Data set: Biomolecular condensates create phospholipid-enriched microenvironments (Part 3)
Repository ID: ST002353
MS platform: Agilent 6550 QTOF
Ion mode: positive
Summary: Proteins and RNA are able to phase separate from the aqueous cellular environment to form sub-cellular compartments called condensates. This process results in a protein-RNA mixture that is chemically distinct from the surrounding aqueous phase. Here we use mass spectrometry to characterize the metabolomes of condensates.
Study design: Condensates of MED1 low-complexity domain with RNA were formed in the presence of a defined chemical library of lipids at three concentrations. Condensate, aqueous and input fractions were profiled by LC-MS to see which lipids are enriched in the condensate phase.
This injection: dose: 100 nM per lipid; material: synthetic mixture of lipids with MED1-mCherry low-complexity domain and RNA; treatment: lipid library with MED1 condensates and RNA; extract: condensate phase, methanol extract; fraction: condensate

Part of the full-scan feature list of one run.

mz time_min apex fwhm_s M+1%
904.875 1.30 1.2e4 5 -
642.515 1.30 1.1e4 4 -
628.500 1.30 9.8e3 4 -
614.485 1.30 9.6e3 4 -
817.548 1.30 7.0e3 5 -
1342.926 1.32 3.9e4 6 92
902.897 1.32 3.2e4 6 -
31.497 1.32 1.9e4 5 -
31.557 1.32 1.8e4 5 -
1337.077 1.32 1.5e4 5 -
1325.899 1.32 1.4e4 5 89
31.616 1.32 1.3e4 5 -
30.612 1.32 1.2e4 4 -
1337.580 1.32 1.2e4 4 -
30.553 1.32 1.1e4 4 -
31.437 1.32 1.1e4 4 -
30.671 1.32 9.2e3 4 -
31.676 1.32 8.0e3 4 -
1149.743 1.32 7.5e3 4 -
695.444 1.33 2.6e4 6 46
623.386 1.33 2.3e4 6 47
712.470 1.33 1.2e4 6 -
607.391 1.33 1.2e4 6 -
758.029 1.33 1.1e4 4 -
627.251 1.33 1.1e4 6 -
1220.543 1.33 1.0e4 4 140
221.152 1.33 1.0e4 7 -
647.459 1.35 2.4e4 7 50
583.387 1.35 2.1e4 4 40
586.439 1.35 1.9e4 6 36
406.233 1.35 1.2e4 7 -
547.459 1.35 1.2e4 4 -
679.448 1.35 6.7e3 4 -
457.287 1.37 2.8e4 4 -
531.408 1.37 1.2e4 4 -
697.458 1.37 9.1e3 4 -
695.359 1.37 8.4e3 5 -
419.316 1.37 7.7e3 4 -
744.593 1.37 6.5e3 6 -
381.986 1.38 1.6e4 5 -
767.507 1.42 3.8e4 6 -
407.302 1.43 2.7e4 10 -
771.646 1.45 3.8e4 5 -
668.350 1.45 3.7e4 7 -
181.158 1.45 3.1e4 15 -
713.594 1.45 3.0e4 7 -
163.148 1.47 4.0e4 12 -
408.308 1.47 3.8e4 17 -
242.175 1.47 3.7e4 18 -
224.164 1.47 3.3e4 17 -
673.660 1.48 2.9e4 11 -
647.644 1.50 2.9e4 11 -
312.325 1.50 2.9e4 10 -
319.296 1.52 2.5e4 9 -
473.265 1.52 2.1e4 9 -
378.355 1.52 1.9e4 6 -
348.289 1.52 1.5e4 11 -
333.299 1.53 3.9e4 6 -
366.301 1.53 2.4e4 12 -
324.288 1.53 2.3e4 8 -
191.178 1.53 2.1e4 8 -
274.165 1.53 2.1e4 12 -
372.237 1.53 1.9e4 11 -
871.379 1.53 1.7e4 10 -
332.283 1.53 1.5e4 6 -
405.357 1.55 3.8e4 5 -
408.367 1.55 3.5e4 6 -
308.293 1.55 3.5e4 9 -
354.228 1.55 3.3e4 5 -
267.208 1.55 2.9e4 9 -
249.184 1.55 2.6e4 4 -
225.194 1.55 2.5e4 5 -
372.345 1.56 4.3e4 7 -
508.456 1.56 3.3e4 5 -
329.195 1.56 3.2e4 6 -
296.258 1.56 3.0e4 6 -
278.248 1.56 1.9e4 6 -
801.552 1.56 1.3e4 10 -
400.306 1.56 1.1e4 4 -
363.310 1.58 4.2e4 5 -
223.205 1.58 3.1e4 12 -
237.220 1.58 2.0e4 10 -
177.077 1.58 1.9e4 5 -
211.133 1.58 1.4e4 7 -
930.191 1.58 1.2e4 5 -
233.103 1.58 1.1e4 5 -
249.220 1.58 1.1e4 7 -
175.147 1.60 3.3e4 15 -
444.334 1.60 2.1e4 4 -
335.319 1.60 1.9e4 7 -
595.422 1.60 1.7e4 7 -
291.261 1.60 1.5e4 8 -
221.172 1.60 1.3e4 5 -
341.269 1.60 1.3e4 8 -
222.148 1.60 1.1e4 6 -
207.137 1.60 1.1e4 5 -
193.122 1.60 1.0e4 5 -
219.174 1.60 1.0e4 5 -
222.120 1.60 9.5e3 5 -
250.178 1.61 3.1e4 7 -
386.326 1.61 2.9e4 10 -
239.161 1.61 2.1e4 7 -
213.184 1.61 1.8e4 8 -
212.169 1.61 1.6e4 6 -
89.069 1.61 1.6e4 8 -
354.286 1.61 1.3e4 7 -
322.316 1.61 1.2e4 7 -
320.207 1.61 1.2e4 4 -
290.161 1.61 1.1e4 6 -
336.205 1.61 1.1e4 6 -
298.201 1.61 9.7e3 5 -
208.135 1.61 9.5e3 4 -
151.110 1.61 8.4e3 4 -
254.175 1.63 3.3e4 8 -
95.085 1.63 3.1e4 18 -
272.222 1.63 3.1e4 19 -
123.080 1.63 2.7e4 11 -
255.197 1.63 2.4e4 8 -
241.180 1.63 2.4e4 9 -
276.161 1.63 2.3e4 4 -
109.100 1.63 2.2e4 14 -
195.137 1.63 2.2e4 10 -
241.215 1.63 2.1e4 9 -
629.152 1.63 2.0e4 8 -
269.246 1.63 1.9e4 9 -
97.064 1.63 1.8e4 11 -
311.256 1.63 1.7e4 8 -
169.086 1.63 1.7e4 8 -
267.160 1.63 1.7e4 7 -
255.230 1.63 1.7e4 9 -
391.283 1.63 1.7e4 8 -
173.082 1.63 1.7e4 5 -
213.148 1.63 1.7e4 7 -
313.236 1.63 1.6e4 8 -
240.195 1.63 1.6e4 10 -
370.258 1.63 1.6e4 7 -
171.137 1.63 1.6e4 7 -
229.145 1.63 1.6e4 8 -
325.274 1.63 1.6e4 6 -
141.090 1.63 1.6e4 7 -
307.299 1.63 1.6e4 7 -
257.175 1.63 1.5e4 7 -
223.168 1.63 1.5e4 8 -
285.240 1.63 1.5e4 6 -
197.154 1.63 1.5e4 8 -
286.243 1.63 1.4e4 6 -
342.226 1.63 1.4e4 7 -
167.106 1.63 1.4e4 9 -
371.315 1.63 1.4e4 6 -
199.168 1.63 1.4e4 8 -
243.161 1.63 1.4e4 6 -
230.174 1.63 1.4e4 7 -
227.129 1.63 1.3e4 5 -
264.195 1.63 1.3e4 5 -
283.263 1.63 1.3e4 7 -
297.277 1.63 1.3e4 8 -
111.043 1.63 1.3e4 6 -
280.189 1.63 1.3e4 6 -
165.053 1.63 1.3e4 6 -
216.159 1.63 1.3e4 8 -
269.138 1.63 1.3e4 5 -
153.090 1.63 1.3e4 6 -
149.059 1.63 1.3e4 5 -
137.095 1.63 1.3e4 6 -
217.106 1.63 1.3e4 6 -
111.080 1.63 1.2e4 7 -
121.100 1.63 1.2e4 8 -
197.117 1.63 1.2e4 6 -
277.247 1.63 1.2e4 5 -
203.104 1.63 1.2e4 5 -
246.170 1.63 1.2e4 6 -
253.179 1.63 1.2e4 7 -
123.116 1.63 1.2e4 7 -
382.295 1.63 1.1e4 5 -
215.127 1.63 1.1e4 4 -
179.142 1.63 1.1e4 5 -
254.140 1.63 1.1e4 6 -
301.214 1.63 1.1e4 7 -
275.164 1.63 1.1e4 5 -
199.133 1.63 1.1e4 5 -
185.117 1.63 1.1e4 5 -
265.181 1.63 1.1e4 5 -
302.196 1.63 1.0e4 4 -
314.270 1.63 1.0e4 6 -
300.255 1.63 1.0e4 5 -
238.179 1.63 1.0e4 5 -
241.143 1.63 9.8e3 5 -
210.184 1.63 9.7e3 5 -
262.176 1.63 9.6e3 5 -
235.168 1.63 9.4e3 6 -
277.212 1.63 9.3e3 5 -
139.111 1.63 9.2e3 4 -
107.084 1.63 9.1e3 5 -
115.074 1.63 9.0e3 5 -
281.210 1.63 8.9e3 4 -
333.202 1.63 8.1e3 5 -
240.162 1.63 7.8e3 4 -
524.452 1.65 4.1e4 4 -
179.055 1.65 4.1e4 4 -
453.369 1.65 4.1e4 4 40
